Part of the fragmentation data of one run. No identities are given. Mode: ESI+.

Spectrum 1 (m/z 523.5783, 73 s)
mzs = np.array([151.0907, 204.9277, 269.1783, 271.0531, 284.1157, 297.2112, 300.0843, 310.0844, 448.2405, 461.2092, 485.8658, 496.0212, 505.3950])
intensities = np.array([100, 14, 61, 72, 65, 40, 58, 69, 79, 68, 84, 22, 14])

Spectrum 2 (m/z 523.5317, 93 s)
mzs = np.array([151.0532, 164.1773, 219.0220, 225.2300, 267.8028, 280.9904, 282.2715, 299.0518, 299.9601, 300.1849, 397.4592, 462.0220, 487.0529, 492.9904, 504.3344, 505.3341, 506.4591, 519.6666])
intensities = np.array([53, 24, 54, 100, 54, 45, 53, 25, 33, 39, 51, 87, 54, 36, 68, 45, 74, 5])

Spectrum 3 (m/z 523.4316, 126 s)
mzs = np.array([194.0205, 196.8346, 259.7372, 268.0166, 298.2093, 299.2078, 324.9905, 408.8000, 460.2412, 477.0530, 497.0845, 505.3643])
intensities = np.array([19, 57, 6, 11, 100, 14, 32, 5, 83, 93, 69, 18])

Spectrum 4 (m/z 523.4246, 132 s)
mzs = np.array([237.0786, 268.8658, 271.0219, 272.2091, 299.0844, 342.9474, 464.9784, 503.0828, 504.4263, 504.7719])
intensities = np.array([10, 37, 100, 16, 79, 5, 80, 15, 18, 72])

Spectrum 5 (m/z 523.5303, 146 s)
mzs = np.array([233.0532, 268.2722, 297.0099, 405.2058, 408.8347, 504.2132, 504.4959])
intensities = np.array([100, 39, 5, 8, 22, 71, 37])

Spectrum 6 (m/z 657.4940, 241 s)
mzs = np.array([239.9280, 343.9215, 382.9904, 433.0179, 469.9299, 482.9235, 486.0137, 486.8378, 487.0026, 487.9356, 504.0217, 504.4924, 523.0840, 548.1155, 610.1780, 611.0845, 620.8640, 621.1846, 621.8568, 622.1584, 623.1156, 638.0791, 638.9773, 639.1727, 640.1593])
intensities = np.array([13, 17, 14, 2, 5, 2, 28, 6, 2, 28, 6, 4, 5, 2, 7, 6, 15, 23, 6, 31, 26, 2, 100, 97, 72])

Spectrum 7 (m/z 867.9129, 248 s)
mzs = np.array([396.1145, 414.1678, 415.0467, 704.3491, 705.2795, 720.3552, 721.4267, 722.3890, 723.3220, 723.5637, 724.4532, 849.1259, 850.4619, 850.6921, 851.4042, 851.6271, 852.4696])
intensities = np.array([2, 8, 3, 3, 2, 6, 2, 32, 18, 3, 3, 3, 100, 8, 41, 14, 19])

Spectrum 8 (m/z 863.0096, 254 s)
mzs = np.array([253.0529, 330.9493, 372.1647, 373.0079, 390.0392, 390.2452, 390.9983, 408.0868, 408.3086, 409.0754, 410.0533, 450.0218, 504.8969, 570.1844, 571.1505, 650.1162, 698.1695, 716.3592, 716.7731, 717.3309, 718.2607, 718.4747, 844.3554, 844.5717, 845.4034, 845.6205, 846.4178, 846.6193])
intensities = np.array([4, 7, 32, 10, 49, 7, 5, 53, 10, 17, 4, 3, 4, 11, 7, 3, 4, 100, 5, 53, 19, 10, 67, 7, 31, 9, 10, 5])

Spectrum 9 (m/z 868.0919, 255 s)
mzs = np.array([414.1655, 616.1788, 704.4000, 705.3687, 720.3517, 720.5933, 721.2728, 722.2946, 722.9057, 723.4184, 783.9294, 802.2721, 819.2115, 820.1465, 822.2723, 848.2653, 848.5932, 849.5264, 850.4055, 850.5916, 851.4355, 851.7067, 852.4283, 852.8894, 866.3945])
intensities = np.array([8, 3, 3, 3, 7, 2, 4, 9, 2, 10, 2, 3, 2, 3, 3, 3, 4, 5, 97, 40, 68, 4, 28, 3, 100])

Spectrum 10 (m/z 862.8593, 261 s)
mzs = np.array([379.1468, 382.0529, 390.2290, 408.0058, 408.2066, 410.0346, 410.9903, 505.9595, 572.1630, 716.3327, 718.3225, 719.2971, 719.7720, 799.0547, 799.9914, 801.2480, 801.4636, 802.7128, 813.3662, 818.0523, 823.3028, 828.4909, 843.7085, 844.3422, 845.1137, 845.9034, 846.3922, 861.2838])
intensities = np.array([11, 20, 14, 32, 24, 100, 12, 20, 11, 36, 96, 41, 16, 27, 22, 10, 19, 24, 10, 10, 17, 18, 12, 42, 31, 21, 68, 10])

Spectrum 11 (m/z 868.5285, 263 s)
mzs = np.array([414.0742, 415.0447, 704.2086, 722.3444, 723.3990, 815.8657, 821.0861, 822.7738, 831.2097, 848.3117, 850.4809, 850.7111, 851.6204, 852.4418, 866.4149, 866.5988, 866.8497])
intensities = np.array([9, 2, 3, 22, 10, 2, 2, 2, 3, 5, 15, 4, 8, 4, 100, 14, 3])

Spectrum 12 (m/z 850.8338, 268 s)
mzs = np.array([378.0848, 396.1618, 397.1579, 398.0518, 452.0243, 560.2109, 560.4044, 592.7102, 644.4592, 672.0219, 704.3591, 705.3765, 705.5307, 705.7140, 706.3931, 706.6960, 707.4370, 718.0846, 733.1156, 786.9620, 788.9278, 791.8967, 803.6322, 805.1470, 813.2722, 814.0218, 830.6780, 832.1480])
intensities = np.array([6, 43, 9, 6, 4, 4, 4, 4, 5, 6, 100, 48, 11, 8, 33, 4, 15, 4, 4, 4, 4, 4, 3, 5, 8, 4, 3, 7])

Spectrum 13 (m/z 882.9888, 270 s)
mzs = np.array([295.0222, 394.1322, 410.0793, 411.0843, 412.0865, 413.0927, 428.0411, 428.1627, 720.3959, 721.2941, 736.2855, 736.5386, 737.3101, 738.2498, 738.5249, 747.9282, 792.0534, 836.4500, 838.6242, 849.5508, 864.4617, 865.2646, 865.4679, 865.6531, 866.4343, 866.6735, 867.4647, 881.4469])
intensities = np.array([5, 6, 5, 6, 4, 5, 10, 3, 13, 3, 13, 8, 8, 3, 7, 4, 4, 6, 4, 4, 53, 7, 5, 4, 100, 21, 32, 13])

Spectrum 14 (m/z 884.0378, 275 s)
mzs = np.array([368.0977, 391.9749, 396.0803, 397.1189, 410.0219, 412.1120, 413.0646, 414.1296, 415.0565, 430.0729, 432.0179, 704.3315, 705.3555, 720.2596, 721.2763, 722.3159, 723.3142, 736.3346, 738.3539, 739.3666, 740.3224, 811.0536, 864.3702, 865.4567, 866.4168, 866.5768, 867.4241, 882.5043])
intensities = np.array([8, 8, 35, 16, 11, 37, 15, 33, 7, 11, 7, 16, 10, 11, 11, 38, 16, 17, 100, 55, 20, 8, 63, 40, 84, 23, 33, 64])

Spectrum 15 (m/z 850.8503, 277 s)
mzs = np.array([394.1475, 396.1177, 493.1466, 556.8966, 563.3664, 568.8341, 577.4903, 581.2722, 585.1472, 598.2010, 630.3656, 672.3036, 691.3660, 703.2734, 704.3386, 704.5164, 705.3630, 706.3040, 707.5923, 715.0599, 735.3036, 786.9650, 788.0708, 788.8677, 790.4948, 796.9897, 815.1786, 849.2767])
intensities = np.array([15, 29, 10, 19, 17, 21, 14, 16, 23, 16, 29, 13, 12, 13, 59, 20, 100, 32, 15, 16, 15, 33, 12, 22, 16, 16, 21, 21])

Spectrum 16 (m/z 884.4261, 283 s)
mzs = np.array([331.0533, 368.0699, 382.1517, 384.2881, 393.9642, 396.1506, 412.0245, 414.1086, 689.4601, 704.2402, 705.4127, 720.3986, 722.4382, 724.5564, 738.3668, 739.3693, 850.3723, 851.3651, 852.4261, 853.3844, 864.4940, 865.3964, 866.4269, 866.8357, 867.4374, 867.8007, 868.4783, 882.4741])
intensities = np.array([4, 4, 10, 7, 7, 6, 11, 12, 4, 12, 12, 8, 9, 5, 7, 8, 8, 4, 11, 5, 5, 13, 100, 9, 48, 6, 10, 28])

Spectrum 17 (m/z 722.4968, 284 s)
mzs = np.array([253.1157, 304.1158, 378.0531, 379.1154, 381.0844, 398.2735, 398.9588, 414.0905, 415.0859, 560.2411, 575.3343, 576.3523, 577.1152, 577.4000, 578.2715, 591.9429, 662.4916, 687.1046, 687.3142, 688.0531, 703.2856, 703.7726, 704.3442, 705.0861, 705.4200, 706.1782, 706.4048, 720.4016])
intensities = np.array([13, 29, 38, 9, 16, 17, 12, 21, 25, 23, 17, 67, 13, 37, 14, 18, 12, 24, 12, 10, 42, 24, 100, 14, 19, 8, 8, 21])

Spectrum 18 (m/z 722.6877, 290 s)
mzs = np.array([209.9903, 379.1470, 380.0970, 413.2094, 414.1270, 576.3031, 578.0850, 601.6475, 640.8025, 641.3658, 642.2076, 663.5851, 663.9333, 664.5527, 676.1165, 676.8348, 677.9301, 684.9352, 685.3347, 702.7717, 703.0320, 703.3644, 704.3073, 704.6117, 705.1398, 705.3665, 706.1818, 706.4344])
intensities = np.array([9, 6, 5, 7, 6, 7, 7, 13, 6, 7, 3, 9, 5, 5, 7, 5, 5, 8, 10, 13, 6, 6, 100, 11, 16, 38, 16, 4])

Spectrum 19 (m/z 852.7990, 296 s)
mzs = np.array([398.1834, 399.1386, 400.2277, 560.2982, 706.4509, 707.3884, 707.6035, 708.4125, 709.3466, 850.6481])
intensities = np.array([30, 12, 2, 2, 100, 65, 7, 21, 4, 7])

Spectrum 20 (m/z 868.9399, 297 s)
mzs = np.array([380.1419, 398.1530, 398.4809, 399.1532, 399.4440, 400.1372, 560.3245, 561.2591, 673.3658, 706.3879, 706.6804, 707.4214, 708.4231, 709.4774, 721.9908, 722.4061, 723.3735, 723.7776, 724.3746, 724.5023, 725.3989, 850.5873, 851.4556, 866.6088])
intensities = np.array([9, 63, 4, 28, 3, 9, 4, 4, 3, 100, 6, 54, 16, 4, 4, 90, 58, 3, 12, 3, 6, 5, 3, 3])

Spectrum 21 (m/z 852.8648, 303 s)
mzs = np.array([380.1586, 398.1315, 398.3192, 399.1552, 560.2758, 706.3932, 707.3810, 708.3870, 709.4338, 850.5701])
intensities = np.array([4, 24, 4, 13, 2, 100, 84, 25, 3, 4])

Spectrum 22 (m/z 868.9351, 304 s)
mzs = np.array([380.1589, 381.0746, 398.1879, 399.1805, 400.1451, 561.2490, 688.5239, 706.3891, 706.8239, 707.4310, 708.4160, 709.3020, 721.4180, 722.4169, 723.3580, 724.3932, 725.4547, 850.3839, 866.5741, 866.8190])
intensities = np.array([5, 8, 30, 7, 4, 5, 3, 78, 6, 70, 17, 6, 3, 100, 68, 13, 9, 5, 36, 10])

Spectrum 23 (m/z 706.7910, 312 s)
mzs = np.array([366.0976, 380.1109, 381.0722, 398.1217, 399.1552, 400.1110, 408.1783, 440.1860, 560.2501, 561.2787, 562.2539, 563.2095, 600.6161, 688.3356, 688.8970, 705.2762])
intensities = np.array([6, 3, 5, 32, 13, 2, 2, 3, 100, 41, 11, 4, 2, 6, 3, 3])

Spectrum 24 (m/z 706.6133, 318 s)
mzs = np.array([327.0535, 380.1783, 381.1454, 398.1563, 399.1977, 427.3645, 432.0525, 448.8026, 480.8969, 547.1158, 560.3062, 561.2843, 562.3002, 593.0845, 609.9590, 643.2402, 644.0528, 645.8433, 650.3031, 669.1474, 669.8647, 671.2411, 675.4517, 677.7092, 687.1161, 687.8362, 688.8335, 689.3696])
intensities = np.array([5, 6, 3, 58, 24, 2, 3, 4, 3, 4, 100, 62, 7, 8, 4, 3, 5, 3, 7, 5, 2, 4, 4, 2, 3, 2, 3, 2])

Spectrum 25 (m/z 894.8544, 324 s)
mzs = np.array([381.1469, 398.0708, 398.2658, 422.0214, 578.1155, 594.0220, 642.0222, 706.2451, 706.4377, 708.3657, 733.5227, 734.3381, 735.3150, 748.4243, 749.4810, 749.7266, 750.5077, 768.1749, 829.8669, 834.3110, 834.5168, 835.5084, 839.1487, 840.3651, 850.5579, 876.7093, 878.5258, 893.2424])
intensities = np.array([19, 29, 48, 22, 19, 33, 29, 46, 28, 25, 36, 93, 40, 100, 76, 20, 85, 19, 38, 30, 22, 47, 20, 20, 20, 20, 25, 32])

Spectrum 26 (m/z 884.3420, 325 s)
mzs = np.array([289.9308, 329.0222, 396.2405, 415.1043, 428.0047, 429.0905, 530.1782, 531.5540, 591.3995, 640.0842, 718.3038, 736.3661, 738.9935, 766.1492, 768.8361, 816.2769, 824.9280, 835.8654, 839.6790, 845.4603, 846.8031, 848.9190, 852.1163, 865.4055, 866.0545, 866.4900, 867.2599, 882.4785])
intensities = np.array([15, 10, 17, 18, 31, 29, 31, 18, 20, 21, 13, 36, 16, 38, 15, 11, 12, 11, 30, 17, 11, 21, 10, 9, 14, 35, 13, 100])

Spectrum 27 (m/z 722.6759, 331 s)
mzs = np.array([204.0837, 351.9590, 369.0829, 379.1550, 415.1155, 445.7714, 477.8660, 506.0239, 525.4291, 557.8335, 559.0519, 576.3349, 615.1466, 634.1159, 636.0858, 649.4280, 659.1156, 663.9617, 675.0536, 675.9598, 690.3079, 691.4284, 692.4624, 696.2133, 704.3123, 704.4952, 705.3574, 706.3489])
intensities = np.array([10, 8, 8, 17, 27, 12, 10, 16, 16, 11, 10, 17, 11, 19, 31, 16, 9, 18, 8, 10, 62, 10, 41, 10, 100, 44, 64, 18])

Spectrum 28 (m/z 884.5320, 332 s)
mzs = np.array([251.9906, 310.9903, 326.9594, 413.0843, 414.1779, 414.9907, 430.0794, 476.8968, 541.9905, 591.1554, 593.3660, 678.1172, 736.5237, 740.9911, 803.8138, 806.4911, 819.0273, 837.9612, 838.7407, 839.6474, 849.3041, 852.4196, 865.4059, 866.4895, 866.8214, 867.4280, 882.2463, 882.4227])
intensities = np.array([30, 30, 27, 36, 37, 22, 50, 83, 28, 25, 28, 24, 30, 39, 100, 29, 33, 23, 40, 36, 21, 69, 26, 83, 27, 32, 30, 60])

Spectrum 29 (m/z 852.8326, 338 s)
mzs = np.array([356.8967, 367.1781, 379.9925, 380.9743, 398.1282, 398.4188, 399.2072, 560.2297, 650.7092, 687.8376, 705.0931, 706.3398, 707.3473, 707.6997, 708.3807, 709.2370, 709.4233, 724.3967, 730.2096, 755.1897, 771.8655, 788.3347, 792.1714, 802.3043, 809.1471, 816.3345, 835.5845, 836.7097])
intensities = np.array([4, 5, 3, 2, 23, 2, 13, 5, 3, 2, 3, 100, 56, 2, 19, 4, 8, 5, 3, 2, 3, 3, 6, 2, 4, 2, 3, 2])

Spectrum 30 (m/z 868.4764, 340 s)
mzs = np.array([284.9045, 376.9280, 378.0536, 398.0486, 415.1066, 576.3032, 577.2260, 612.1467, 706.4625, 707.3821, 720.4294, 722.3310, 723.2156, 723.4236, 724.3341, 725.1859, 764.3701, 785.3655, 806.2269, 831.8150, 832.1199, 832.4920, 838.4296, 849.2320, 850.4709, 851.0347, 866.2269, 866.4760])
intensities = np.array([21, 24, 45, 26, 73, 30, 26, 21, 43, 31, 23, 47, 22, 41, 25, 90, 21, 37, 32, 33, 33, 46, 36, 77, 100, 23, 50, 33])

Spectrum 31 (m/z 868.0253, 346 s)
mzs = np.array([257.1468, 390.8358, 395.0844, 397.1156, 416.8968, 428.7711, 515.1781, 544.2094, 577.0883, 611.8973, 655.1157, 706.4821, 707.3975, 722.4416, 734.4283, 766.0527, 780.1779, 806.4272, 812.0557, 821.2094, 821.8036, 831.0867, 836.3767, 840.4291, 848.5273, 849.3943, 850.2355, 866.3185])
intensities = np.array([24, 19, 17, 42, 34, 14, 16, 19, 31, 27, 21, 26, 14, 100, 19, 17, 24, 16, 17, 26, 23, 20, 13, 12, 18, 67, 33, 32])

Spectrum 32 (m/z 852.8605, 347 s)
mzs = np.array([375.0843, 398.1801, 399.1020, 423.0165, 423.7740, 521.8984, 560.2406, 562.1682, 586.0540, 636.1688, 665.3972, 688.3383, 691.1159, 706.3442, 706.6447, 707.4102, 708.2820, 708.4844, 709.4198, 731.7091, 761.8345, 765.4598, 789.1629, 790.4595, 815.1610, 816.8777, 817.1616, 834.3995])
intensities = np.array([7, 21, 23, 4, 12, 6, 9, 5, 5, 21, 6, 5, 6, 100, 21, 91, 21, 4, 5, 5, 5, 8, 6, 4, 7, 10, 11, 7])

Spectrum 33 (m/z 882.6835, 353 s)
mzs = np.array([400.1901, 427.8970, 456.0217, 456.9341, 497.0221, 549.3655, 566.1468, 629.2729, 661.2098, 711.9294, 735.7740, 768.7417, 774.2739, 777.8354, 778.1732, 782.2090, 818.1038, 823.0843, 835.1781, 836.9297, 839.6463, 845.1795, 846.0604, 853.3969, 857.1014, 863.9910, 864.6781, 865.2722])
intensities = np.array([97, 27, 27, 26, 21, 24, 46, 31, 37, 18, 18, 46, 21, 43, 18, 23, 25, 22, 36, 31, 25, 26, 100, 29, 16, 20, 41, 22])

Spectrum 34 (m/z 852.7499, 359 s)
mzs = np.array([367.8971, 375.8658, 398.0781, 398.2917, 399.1440, 399.2960, 503.5844, 517.9296, 660.0031, 673.0529, 706.4134, 707.3143, 707.5865, 708.3965, 721.8658, 744.8986, 776.2724, 787.0528, 789.8657, 792.9926, 801.0214, 806.8032, 812.8974, 814.8357, 817.0656, 818.2706, 834.2411, 837.3677])
intensities = np.array([10, 9, 28, 10, 15, 11, 9, 13, 12, 7, 100, 59, 10, 22, 8, 9, 7, 12, 13, 8, 8, 10, 7, 8, 14, 10, 12, 7])

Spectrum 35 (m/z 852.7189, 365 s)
mzs = np.array([263.9908, 315.8656, 398.0855, 399.1836, 400.0532, 481.1782, 554.2722, 560.2227, 680.8652, 706.3049, 707.4395, 708.3548, 709.5120, 765.1783, 766.0547, 769.2408, 792.5531, 798.0844, 798.8962, 807.1677, 815.2751, 815.8969, 817.2406, 820.2721, 829.7717, 834.3179, 835.5847, 843.6467])
intensities = np.array([13, 10, 39, 23, 10, 10, 15, 10, 18, 89, 100, 44, 14, 11, 9, 11, 14, 18, 9, 15, 10, 12, 20, 13, 21, 38, 27, 22])

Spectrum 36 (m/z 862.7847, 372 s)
mzs = np.array([293.8663, 390.1156, 393.1014, 408.0310, 409.0226, 440.8056, 569.9595, 570.2744, 642.3032, 693.9905, 699.1159, 707.2726, 716.2599, 716.3770, 717.4132, 718.3059, 719.3973, 723.4600, 755.1507, 765.3065, 801.0567, 801.2857, 801.9904, 808.0536, 826.9965, 843.3115, 845.1596, 850.9970])
intensities = np.array([12, 5, 5, 71, 17, 8, 4, 7, 8, 4, 4, 4, 100, 12, 51, 11, 4, 9, 4, 4, 6, 5, 5, 4, 5, 7, 5, 7])

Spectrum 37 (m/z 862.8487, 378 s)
mzs = np.array([303.7341, 390.0587, 408.0136, 409.9636, 418.8401, 437.9468, 504.1386, 514.8989, 611.2722, 641.1470, 683.2416, 716.3097, 717.2736, 719.4277, 766.2097, 776.8039, 788.3964, 801.7098, 815.1158, 816.2738, 818.3660, 825.1916, 826.2473, 827.2168, 843.3135, 844.2515, 844.4943, 846.1909])
intensities = np.array([18, 9, 30, 17, 14, 17, 10, 9, 10, 8, 9, 100, 8, 7, 10, 14, 8, 9, 7, 11, 18, 13, 15, 12, 16, 9, 18, 15])

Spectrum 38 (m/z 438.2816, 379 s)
mzs = np.array([165.9495, 167.0218, 179.0175, 207.0512, 221.7405, 222.9365, 250.8642, 260.9413, 263.9026, 264.8322, 265.8845, 278.9426, 298.9281, 320.9603, 327.0217, 333.9417, 334.8152, 350.8655, 363.2091, 372.8656, 375.9594, 406.8963, 407.9180, 408.0895, 408.9729])
intensities = np.array([4, 3, 4, 7, 2, 6, 8, 5, 100, 13, 4, 8, 4, 18, 3, 30, 4, 2, 4, 3, 2, 8, 16, 4, 4])

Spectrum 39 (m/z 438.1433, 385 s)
mzs = np.array([207.0185, 214.9907, 218.8960, 222.8025, 237.1468, 250.9594, 263.8636, 270.7405, 285.8099, 320.8961, 331.9316, 333.9886, 335.0833, 383.9909, 387.0478, 387.8927, 403.0529, 404.9287, 405.8604, 406.9273, 407.1324, 407.9537])
intensities = np.array([5, 29, 20, 10, 13, 35, 100, 30, 50, 9, 17, 10, 7, 18, 6, 5, 27, 15, 5, 27, 8, 17])

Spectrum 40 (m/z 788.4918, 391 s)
mzs = np.array([290.1377, 292.8032, 299.8067, 320.9576, 344.8050, 390.8780, 391.9927, 392.7444, 395.6835, 401.7397, 402.7946, 404.9780, 405.9434, 419.9857, 420.9147, 421.9231, 422.9297, 423.9207, 445.9614, 519.1157, 523.3969, 591.1471, 593.9904, 703.1412, 728.2142, 751.1181, 770.1681, 772.1649])
intensities = np.array([6, 6, 7, 6, 10, 12, 7, 7, 7, 9, 7, 8, 10, 6, 94, 100, 45, 13, 7, 10, 6, 8, 8, 6, 6, 6, 21, 13])

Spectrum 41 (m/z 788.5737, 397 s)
mzs = np.array([367.7737, 380.8965, 401.9850, 403.9903, 405.9569, 407.0558, 419.8612, 421.0363, 421.8716, 423.9595, 463.8095, 491.8344, 496.0534, 578.6166, 663.0135, 679.1163, 706.0944, 714.1158, 735.1469, 742.1271, 744.0854, 751.1659, 751.9634, 752.8555, 754.2099, 769.1078, 770.2745, 772.3372])
intensities = np.array([13, 9, 12, 33, 100, 23, 10, 18, 14, 9, 9, 10, 15, 11, 13, 21, 24, 8, 10, 17, 14, 10, 10, 8, 9, 16, 20, 31])

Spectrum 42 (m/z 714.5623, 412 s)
mzs = np.array([211.8648, 259.9600, 322.0421, 323.9281, 365.9492, 382.7813, 383.8664, 384.9247, 385.9426, 397.9596, 410.9593, 428.0532, 507.8989, 530.2725, 538.0272, 542.9293, 543.7458, 544.1982, 557.1788, 573.3342, 601.2900, 602.2717, 655.3353, 668.3659, 669.2724, 679.4910, 686.1645, 697.2393])
intensities = np.array([21, 26, 33, 22, 40, 24, 20, 100, 28, 23, 22, 35, 30, 26, 24, 28, 30, 21, 27, 41, 48, 37, 23, 21, 60, 38, 26, 69])

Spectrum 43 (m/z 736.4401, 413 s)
mzs = np.array([259.9631, 321.8343, 334.9280, 353.0530, 368.0218, 369.7091, 386.2624, 428.9051, 429.1853, 443.8656, 455.8346, 467.0641, 481.3152, 484.1778, 565.2717, 590.0532, 591.1514, 603.3032, 631.0532, 664.4907, 665.3346, 689.9283, 708.3238, 717.3176, 718.0863, 718.9778, 719.2228, 720.4615])
intensities = np.array([30, 62, 37, 32, 51, 39, 80, 51, 78, 52, 29, 30, 34, 32, 39, 43, 50, 46, 44, 44, 40, 35, 100, 73, 69, 35, 52, 39])

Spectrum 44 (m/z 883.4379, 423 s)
mzs = np.array([381.0940, 404.9950, 405.9230, 408.9876, 411.0886, 412.1389, 413.0818, 429.0685, 429.8559, 430.0806, 470.1470, 480.9599, 482.9904, 500.0542, 591.2415, 603.1781, 736.4118, 801.1812, 830.0532, 848.4954, 850.8311, 863.2990, 863.9319, 864.5192, 865.2140, 865.5000, 867.6161, 881.4288])
intensities = np.array([8, 9, 13, 18, 14, 35, 10, 100, 8, 9, 8, 8, 8, 12, 11, 8, 9, 9, 8, 19, 8, 17, 12, 8, 17, 9, 7, 50])

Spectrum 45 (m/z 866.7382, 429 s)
mzs = np.array([393.9661, 394.2045, 406.0576, 412.0776, 413.0887, 574.1953, 574.4239, 720.3885, 721.3563, 722.3720, 775.4280, 790.7124, 801.9633, 851.6098])
intensities = np.array([4, 5, 4, 100, 20, 4, 3, 36, 20, 3, 3, 3, 2, 2])

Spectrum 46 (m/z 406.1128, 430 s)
mzs = np.array([158.8640, 183.0532, 215.8655, 263.8967, 281.0531, 282.8340, 292.9280, 305.0842, 305.8963, 306.9261, 316.9597, 361.9934, 375.8894, 376.1693, 377.0182, 377.8654, 387.9695])
intensities = np.array([4, 24, 10, 22, 17, 11, 21, 9, 7, 6, 23, 13, 100, 20, 38, 12, 74])

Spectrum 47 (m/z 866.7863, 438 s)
mzs = np.array([356.9247, 357.7922, 358.8675, 394.2002, 423.9763, 445.8513, 463.0084, 463.9164, 464.8631, 465.9995, 655.1309, 656.1173, 658.1346, 706.2342, 741.2433, 742.1516, 743.1581, 759.2101, 760.2808, 761.2133, 762.2065, 764.2363, 769.2410, 829.2186, 847.2468, 848.1511, 848.4030, 849.2601])
intensities = np.array([53, 79, 96, 18, 36, 13, 19, 81, 100, 51, 25, 14, 23, 13, 51, 30, 24, 71, 43, 43, 37, 18, 13, 15, 43, 23, 35, 56])

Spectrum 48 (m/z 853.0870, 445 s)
mzs = np.array([438.0547, 730.2175, 746.2200, 748.2581, 786.2724, 787.2489, 804.1544, 816.2934, 817.2568, 818.2712, 833.3060, 834.2738, 835.2668, 836.2556])
intensities = np.array([3, 29, 4, 47, 7, 3, 2, 53, 35, 10, 2, 100, 53, 32])

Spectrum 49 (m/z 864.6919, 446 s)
mzs = np.array([345.9915, 353.8592, 357.8962, 390.0768, 409.0421, 468.3092, 739.0969, 740.1909, 742.1713, 757.0858, 758.2661, 759.2914, 760.2600, 773.2419, 780.2346, 798.1870, 799.0902, 810.2205, 811.2944, 816.2367, 828.2314, 829.1975, 837.3666, 845.2650, 846.2772, 847.1647, 847.4978, 848.2509])
intensities = np.array([15, 18, 15, 20, 17, 15, 23, 17, 30, 33, 33, 30, 21, 18, 21, 22, 38, 57, 18, 33, 70, 79, 17, 77, 100, 56, 22, 73])

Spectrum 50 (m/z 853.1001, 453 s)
mzs = np.array([642.1773, 700.2106, 728.2728, 730.2253, 746.2513, 747.2551, 748.2144, 749.2863, 786.2247, 788.2596, 790.2339, 804.2654, 805.1765, 808.2164, 815.2162, 816.2479, 817.2841, 818.2390, 822.2543, 823.2616, 824.2477, 833.3300, 834.3050, 835.2422, 835.4105, 836.2991])
intensities = np.array([4, 4, 4, 23, 7, 3, 43, 2, 8, 2, 4, 5, 3, 4, 2, 51, 26, 11, 4, 3, 3, 6, 100, 51, 5, 32])

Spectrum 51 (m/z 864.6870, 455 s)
mzs = np.array([351.0218, 366.1185, 405.9184, 464.9820, 466.0990, 491.0844, 629.0533, 641.9911, 651.0228, 707.8975, 721.1058, 759.5865, 760.0847, 780.1477, 782.0245, 783.2378, 818.2127, 825.1031, 827.3234, 828.2136, 829.3290, 830.3747, 835.3209, 837.8362, 845.3670, 846.2618, 847.2441, 848.1562])
intensities = np.array([63, 43, 62, 73, 38, 37, 40, 38, 40, 44, 56, 38, 62, 51, 51, 44, 48, 39, 65, 82, 100, 41, 41, 40, 66, 45, 76, 94])

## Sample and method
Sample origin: Fungi
Acquired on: amaZon X
Preparation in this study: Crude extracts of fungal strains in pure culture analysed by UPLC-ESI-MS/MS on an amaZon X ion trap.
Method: UPLC-ESI-MS/MS, amaZon X
Setting: root endosphere isolate
Material: crude extract of pure fungal culture
Project: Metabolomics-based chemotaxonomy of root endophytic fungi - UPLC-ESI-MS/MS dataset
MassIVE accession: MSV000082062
